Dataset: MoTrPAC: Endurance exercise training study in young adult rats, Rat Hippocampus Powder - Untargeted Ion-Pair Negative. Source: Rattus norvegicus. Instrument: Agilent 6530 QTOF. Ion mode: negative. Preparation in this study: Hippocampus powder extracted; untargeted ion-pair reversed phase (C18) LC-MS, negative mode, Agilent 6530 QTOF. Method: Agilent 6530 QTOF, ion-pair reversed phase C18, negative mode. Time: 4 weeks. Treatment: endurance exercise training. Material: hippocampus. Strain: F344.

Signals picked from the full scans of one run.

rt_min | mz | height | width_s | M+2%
1.55 | 1126.142 | 1.1e3 | 9 | -
1.56 | 1008.108 | 4.4e3 | 12 | -
1.56 | 585.051 | 3.7e3 | 15 | -
1.56 | 742.040 | 3.3e3 | 13 | -
1.56 | 1127.143 | 3.2e3 | 11 | 19
1.56 | 1088.108 | 2.6e3 | 13 | -
1.56 | 1106.078 | 1.7e3 | 14 | -
1.56 | 965.056 | 1.6e3 | 12 | -
1.56 | 1094.121 | 1.3e3 | 17 | -
1.58 | 601.021 | 3.9e3 | 14 | -
1.58 | 883.060 | 3.5e3 | 11 | 16
1.58 | 1165.096 | 3.2e3 | 12 | 26
1.58 | 1171.109 | 2.3e3 | 12 | -
1.58 | 1110.089 | 1.7e3 | 15 | -
1.58 | 901.026 | 1.5e3 | 12 | -
1.58 | 1128.065 | 1.1e3 | 12 | -
1.60 | 867.089 | 4.1e3 | 13 | -
1.60 | 726.070 | 4.1e3 | 14 | -
1.60 | 1149.127 | 3.9e3 | 12 | -
1.60 | 460.005 | 3.6e3 | 17 | -
1.60 | 1187.079 | 2.5e3 | 12 | -
1.60 | 1024.077 | 2.5e3 | 12 | -
1.60 | 607.033 | 2.3e3 | 18 | -
1.60 | 943.073 | 1.7e3 | 13 | -
1.60 | 59.015 | 1.5e3 | 46 | -
1.60 | 921.013 | 1.3e3 | 12 | -
1.60 | 477.970 | 1.1e3 | 20 | -
1.60 | 1193.092 | 1.1e3 | 13 | -
1.61 | 1041.042 | 3.0e3 | 3 | -
1.61 | 1030.089 | 2.5e3 | 12 | -
1.61 | 940.001 | 2.2e3 | 6 | -
1.61 | 966.001 | 2.2e3 | 5 | -
1.61 | 985.033 | 1.3e3 | 12 | -
1.61 | 1126.054 | 1.2e3 | 14 | -
1.61 | 1144.028 | 1.1e3 | 12 | -
1.61 | 960.961 | 1.1e3 | 11 | -
1.63 | 905.042 | 2.6e3 | 14 | -
1.63 | 748.053 | 2.5e3 | 14 | -
1.63 | 1046.061 | 2.5e3 | 12 | 28
1.63 | 623.005 | 2.4e3 | 14 | -
1.63 | 889.071 | 2.1e3 | 12 | -
1.63 | 790.099 | 1.9e3 | 17 | -
1.63 | 1084.009 | 1.7e3 | 8 | -
1.63 | 1107.988 | 1.3e3 | 7 | -
1.63 | 1052.068 | 1.2e3 | 7 | -
1.63 | 953.097 | 1.2e3 | 14 | -
1.63 | 911.054 | 1.2e3 | 8 | -
1.63 | 781.990 | 1.1e3 | 15 | -
1.65 | 239.937 | 3.3e3 | 15 | -
1.65 | 764.023 | 2.9e3 | 13 | -
1.65 | 383.097 | 2.8e3 | 10 | -
1.65 | 649.080 | 1.3e3 | 9 | -
1.65 | 644.985 | 1.3e3 | 15 | -
1.65 | 477.028 | 1.1e3 | 5 | -
1.66 | 786.005 | 2.2e3 | 12 | -
1.66 | 466.015 | 1.9e3 | 18 | -
1.66 | 1068.042 | 1.7e3 | 12 | -
1.66 | 927.023 | 1.6e3 | 14 | -
1.66 | 481.989 | 1.5e3 | 26 | -
1.66 | 942.996 | 1.5e3 | 10 | -
1.66 | 807.989 | 1.3e3 | 13 | -
1.66 | 629.015 | 1.2e3 | 10 | -
1.66 | 969.070 | 1.2e3 | 11 | -
1.66 | 542.002 | 1.2e3 | 10 | -
1.66 | 964.974 | 1.1e3 | 7 | -
1.66 | 923.011 | 1.1e3 | 15 | -
1.66 | 1090.024 | 1.1e3 | 16 | -
1.68 | 949.008 | 1.5e3 | 7 | -
1.68 | 770.034 | 1.4e3 | 10 | -
1.71 | 239.072 | 1.1e3 | 13 | -
1.75 | 243.063 | 2.4e3 | 10 | -
1.76 | 124.008 | 3.1e3 | 15 | -
1.78 | 319.078 | 2.5e3 | 7 | -
1.78 | 111.021 | 1.9e3 | 12 | -
1.78 | 491.018 | 1.3e3 | 11 | -
1.80 | 148.044 | 2.7e3 | 9 | -
1.80 | 375.134 | 2.1e3 | 7 | -
1.80 | 233.022 | 1.7e3 | 7 | -
1.80 | 194.906 | 1.4e3 | 10 | -
1.80 | 490.015 | 1.3e3 | 9 | -
1.80 | 477.066 | 1.2e3 | 7 | -
1.80 | 577.042 | 1.1e3 | 7 | -
1.81 | 306.033 | 1.6e3 | 7 | -
1.81 | 573.018 | 1.2e3 | 11 | -
1.81 | 570.013 | 1.1e3 | 10 | -
1.83 | 230.046 | 3.3e3 | 6 | -
1.83 | 99.926 | 2.3e3 | 7 | -
1.83 | 388.037 | 2.0e3 | 6 | -
1.83 | 470.038 | 1.3e3 | 11 | -
1.83 | 559.068 | 1.1e3 | 5 | -
1.85 | 563.995 | 1.4e3 | 16 | -
1.85 | 516.953 | 1.1e3 | 21 | -
1.85 | 572.010 | 1.1e3 | 10 | -
1.86 | 222.080 | 1.8e3 | 5 | -
1.86 | 940.000 | 1.5e3 | 32 | -
1.86 | 398.981 | 1.2e3 | 14 | -
1.86 | 478.989 | 1.1e3 | 10 | -
1.88 | 546.022 | 1.2e3 | 9 | -
1.88 | 464.020 | 1.2e3 | 11 | -
1.88 | 659.948 | 1.1e3 | 10 | -
1.88 | 483.989 | 1.1e3 | 26 | -
1.88 | 299.006 | 1.1e3 | 33 | -
1.88 | 532.926 | 1.1e3 | 7 | -
1.90 | 141.017 | 3.1e3 | 16 | -
1.90 | 463.013 | 2.3e3 | 18 | -
1.90 | 381.009 | 1.7e3 | 23 | -
1.90 | 146.966 | 1.3e3 | 11 | -
1.91 | 638.974 | 1.8e3 | 21 | -
1.91 | 656.951 | 1.5e3 | 16 | -
1.91 | 558.970 | 1.2e3 | 15 | -
1.91 | 401.986 | 1.2e3 | 18 | -
1.91 | 560.992 | 1.2e3 | 8 | -
1.91 | 657.951 | 1.1e3 | 10 | -
1.91 | 640.971 | 1.1e3 | 16 | -
1.93 | 143.992 | 1.5e3 | 7 | -
1.93 | 574.950 | 1.4e3 | 5 | -
1.93 | 680.959 | 1.1e3 | 4 | -
1.95 | 217.003 | 2.8e3 | 22 | -
1.95 | 598.962 | 1.2e3 | 12 | -
1.96 | 480.984 | 2.0e3 | 19 | -
1.98 | 234.974 | 1.8e3 | 24 | -
1.98 | 220.009 | 1.6e3 | 14 | -
1.98 | 482.985 | 1.2e3 | 8 | -
1.98 | 332.975 | 1.1e3 | 9 | -
2.00 | 397.007 | 4.3e3 | 10 | -
2.00 | 638.978 | 1.4e3 | 11 | -
2.00 | 321.019 | 1.3e3 | 12 | -
2.01 | 234.957 | 3.2e3 | 9 | -
2.01 | 293.051 | 2.3e3 | 9 | -
2.01 | 451.037 | 2.3e3 | 8 | -
2.01 | 592.940 | 1.6e3 | 9 | -
2.01 | 315.002 | 1.4e3 | 7 | -
2.01 | 555.020 | 1.3e3 | 8 | -
2.01 | 422.996 | 1.2e3 | 17 | -
2.01 | 756.937 | 1.1e3 | 13 | -
2.03 | 479.008 | 2.2e3 | 10 | -
2.03 | 562.987 | 1.6e3 | 18 | -
2.03 | 414.976 | 1.5e3 | 8 | -
2.03 | 662.989 | 1.5e3 | 13 | -
2.03 | 510.935 | 1.2e3 | 9 | -
2.03 | 580.980 | 1.0e3 | 8 | -
2.05 | 572.972 | 2.1e3 | 13 | -
2.05 | 490.966 | 2.1e3 | 11 | -
2.05 | 430.974 | 1.8e3 | 6 | -
2.05 | 496.978 | 1.7e3 | 9 | -
2.05 | 533.033 | 1.5e3 | 7 | -
2.05 | 636.978 | 1.3e3 | 8 | -
2.05 | 654.963 | 1.3e3 | 10 | -
2.05 | 514.960 | 1.1e3 | 11 | -
2.05 | 627.014 | 1.1e3 | 8 | -
2.06 | 556.972 | 2.5e3 | 20 | -
2.06 | 414.978 | 2.1e3 | 9 | -
2.06 | 620.999 | 1.7e3 | 8 | -
2.06 | 554.990 | 1.5e3 | 10 | -
2.06 | 250.972 | 1.5e3 | 11 | -
2.06 | 703.003 | 1.1e3 | 8 | -
2.06 | 648.981 | 1.1e3 | 10 | -
2.06 | 674.933 | 1.1e3 | 10 | -
2.08 | 480.988 | 1.6e3 | 12 | -
2.08 | 474.969 | 1.6e3 | 19 | -
2.08 | 498.982 | 1.5e3 | 12 | -
2.08 | 456.995 | 1.3e3 | 21 | -
2.08 | 545.016 | 1.3e3 | 21 | -
2.08 | 590.944 | 1.3e3 | 11 | -
2.08 | 561.002 | 1.2e3 | 8 | -
2.10 | 714.959 | 1.2e3 | 16 | -
2.10 | 720.971 | 1.1e3 | 18 | -
2.11 | 374.992 | 1.4e3 | 21 | -
2.11 | 442.039 | 1.1e3 | 5 | -
2.16 | 573.136 | 1.3e3 | 5 | -
2.16 | 420.058 | 1.2e3 | 12 | -
2.18 | 180.067 | 4.0e3 | 8 | -
2.18 | 333.143 | 2.0e3 | 7 | -
2.18 | 480.201 | 1.8e3 | 6 | -
2.18 | 530.184 | 1.7e3 | 6 | -
2.18 | 486.222 | 1.6e3 | 10 | -
2.18 | 339.164 | 1.2e3 | 5 | -
2.18 | 354.083 | 1.1e3 | 8 | -
2.18 | 580.168 | 1.1e3 | 5 | -
2.20 | 236.004 | 2.1e3 | 13 | -
2.20 | 568.224 | 1.9e3 | 9 | -
2.20 | 304.102 | 1.6e3 | 8 | -
2.20 | 562.207 | 1.3e3 | 7 | -
2.20 | 607.075 | 1.2e3 | 7 | -
2.20 | 436.243 | 1.1e3 | 6 | -
2.20 | 1033.989 | 1.1e3 | 14 | -
2.21 | 409.130 | 2.7e3 | 8 | -
2.21 | 491.134 | 2.2e3 | 9 | -
2.21 | 612.194 | 1.5e3 | 7 | -
2.21 | 676.231 | 1.1e3 | 4 | -
2.23 | 325.042 | 2.2e3 | 8 | -
2.23 | 216.854 | 2.1e3 | 27 | -
2.23 | 540.112 | 1.1e3 | 8 | -
2.25 | 212.091 | 2.2e3 | 23 | -
2.26 | 370.080 | 2.1e3 | 27 | -
2.26 | 546.040 | 1.8e3 | 31 | -
2.28 | 452.083 | 2.7e3 | 14 | -
2.28 | 534.087 | 2.4e3 | 13 | -
2.28 | 480.985 | 1.2e3 | 7 | -
2.28 | 473.063 | 1.1e3 | 10 | -
